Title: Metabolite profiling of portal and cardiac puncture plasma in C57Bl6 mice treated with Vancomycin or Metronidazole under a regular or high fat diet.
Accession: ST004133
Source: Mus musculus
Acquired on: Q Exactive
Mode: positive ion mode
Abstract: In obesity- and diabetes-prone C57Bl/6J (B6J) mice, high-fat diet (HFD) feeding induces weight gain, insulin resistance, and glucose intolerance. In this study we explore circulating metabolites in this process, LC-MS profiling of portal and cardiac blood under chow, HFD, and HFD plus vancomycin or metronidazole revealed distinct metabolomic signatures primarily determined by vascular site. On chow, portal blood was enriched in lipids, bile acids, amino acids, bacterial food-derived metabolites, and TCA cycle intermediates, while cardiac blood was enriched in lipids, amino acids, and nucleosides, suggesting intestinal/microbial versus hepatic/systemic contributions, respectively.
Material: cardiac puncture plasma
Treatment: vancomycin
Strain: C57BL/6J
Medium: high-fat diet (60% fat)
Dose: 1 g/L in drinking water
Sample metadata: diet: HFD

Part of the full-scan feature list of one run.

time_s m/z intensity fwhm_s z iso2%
107 333.188 2.5e5 3 - -
107 344.226 1.8e5 8 - -
107 239.163 1.8e6 5 - -
107 135.080 1.3e6 4 - -
107 538.517 1.2e6 2 1 -
107 390.209 9.2e5 3 1 -
107 97.101 4.2e5 4 - -
107 378.246 4.1e5 3 - -
107 281.172 4.1e5 8 - -
107 520.506 3.8e5 3 1 -
107 476.282 3.6e5 3 - -
107 409.180 3.3e5 4 - -
107 115.075 2.8e5 4 - -
107 83.085 2.6e5 2 - -
107 336.199 2.6e5 3 - -
107 309.204 2.4e5 6 - -
107 303.287 2.3e5 2 - -
107 395.165 2.3e5 1 - -
107 441.207 8.5e5 3 - -
107 313.139 5.4e5 3 - -
107 470.241 3.3e5 3 - -
107 473.272 2.1e5 2 - -
107 293.172 1.9e5 4 - -
107 350.178 1.8e5 2 - -
107 597.230 1.8e5 2 - -
108 401.214 2.0e6 4 1 -
108 455.222 9.1e5 3 1 -
108 146.059 4.6e5 3 - -
108 376.193 4.5e5 3 - -
108 370.105 4.2e5 3 - -
108 347.157 3.8e5 3 - -
108 359.240 3.1e5 3 - -
108 397.218 3.1e5 5 - -
108 423.196 2.7e5 5 - -
108 459.256 2.6e5 2 - -
108 255.194 2.4e5 5 - -
108 454.170 2.3e5 4 - -
108 436.251 2.7e6 3 1 -
108 387.199 1.1e6 4 1 -
108 375.152 8.2e5 3 - -
108 406.313 7.7e5 4 1 -
108 225.147 7.4e5 7 - -
108 419.225 6.3e5 3 - -
108 240.166 3.7e5 4 - -
108 389.168 3.6e5 4 - -
108 625.260 2.0e5 4 - -
108 524.501 1.8e5 2 - -
108 269.127 1.7e6 5 1 -
108 254.137 3.5e5 3 - -
108 147.064 2.9e5 2 - -
108 83.060 2.9e5 4 - -
108 83.085 2.7e5 2 - -
108 441.245 2.5e5 5 - -
108 612.247 2.2e5 5 - -
109 239.126 9.7e5 8 - -
109 111.020 5.4e5 5 - -
109 453.164 4.5e5 3 - -
109 357.142 3.9e5 2 - -
109 405.209 3.5e5 2 - -
109 221.116 3.3e5 4 - -
109 322.183 3.3e5 2 - -
109 381.214 3.2e5 2 - -
109 265.141 2.6e5 9 - -
109 83.617 2.2e5 2 - -
109 347.240 2.5e6 3 1 -
109 437.191 2.2e6 3 1 -
109 422.235 1.3e6 4 1 -
109 278.194 1.3e6 3 - -
109 285.092 1.1e6 3 1 -
109 283.150 1.1e6 4 - -
109 157.085 9.7e5 5 - -
109 397.198 9.5e5 3 1 -
109 295.115 8.6e5 3 - -
109 256.153 5.3e5 7 - -
109 109.101 5.0e5 8 - -
109 369.222 4.6e5 3 - -
109 175.096 4.4e5 3 - -
109 427.191 4.0e5 4 - -
109 218.116 3.5e5 4 - -
109 254.210 3.1e5 3 - -
109 112.017 2.7e5 3 - -
109 207.137 2.6e5 5 - -
109 711.365 2.4e5 2 - -
109 272.220 2.3e5 2 - -
109 508.309 2.3e5 3 - -
109 355.146 1.8e5 2 - -
109 245.173 1.1e6 4 - -
109 223.131 8.9e5 9 - -
109 131.533 7.1e5 5 - -
109 260.184 6.2e5 5 - -
109 163.074 5.7e5 4 - -
109 107.085 3.5e5 5 - -
109 370.292 3.2e5 2 - -
109 103.800 2.4e5 2 - -
109 256.225 2.1e5 2 - -
109 263.126 2.1e5 4 - -
109 108.057 1.7e5 2 - -
109 173.132 3.8e5 3 - -
109 232.026 2.2e5 1 - -
110 191.142 4.5e5 4 - -
